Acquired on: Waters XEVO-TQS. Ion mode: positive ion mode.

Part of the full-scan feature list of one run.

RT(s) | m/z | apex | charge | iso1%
454 | 584.408 | 8.9e7 | - | -
456 | 540.050 | 1.2e8 | - | -
456 | 540.242 | 1.1e8 | - | -
456 | 539.922 | 1.1e8 | - | -
456 | 540.114 | 1.1e8 | - | -
456 | 539.986 | 1.1e8 | - | -
456 | 539.858 | 1.0e8 | - | -
456 | 540.178 | 9.9e7 | - | -
456 | 540.306 | 9.8e7 | - | -
456 | 540.370 | 9.7e7 | - | -
456 | 539.730 | 8.9e7 | - | -
456 | 539.794 | 8.9e7 | - | -
462 | 642.207 | 9.2e7 | - | -
464 | 146.399 | 1.3e8 | - | -
464 | 598.106 | 9.4e7 | - | -
464 | 597.913 | 9.2e7 | - | -
464 | 598.298 | 9.1e7 | - | -
464 | 598.169 | 9.0e7 | - | -
466 | 361.275 | 1.3e8 | - | -
468 | 359.419 | 1.3e8 | - | -
468 | 359.355 | 1.3e8 | - | -
484 | 144.415 | 1.3e8 | - | -
484 | 359.867 | 1.3e8 | - | -
484 | 359.675 | 1.3e8 | - | -
484 | 359.739 | 1.3e8 | - | -
484 | 359.803 | 1.3e8 | - | -
484 | 359.483 | 1.3e8 | - | -
484 | 146.975 | 1.3e8 | - | -
484 | 147.039 | 1.3e8 | - | -
484 | 147.103 | 1.3e8 | - | -
484 | 146.911 | 1.3e8 | - | -
484 | 146.591 | 1.3e8 | - | -
484 | 146.719 | 1.3e8 | - | -
484 | 146.783 | 1.3e8 | - | -
484 | 146.847 | 1.3e8 | - | -
484 | 251.693 | 1.3e8 | - | -
484 | 251.821 | 1.3e8 | - | -
484 | 251.949 | 1.3e8 | - | -
484 | 251.757 | 1.3e8 | - | -
484 | 252.013 | 1.3e8 | - | -
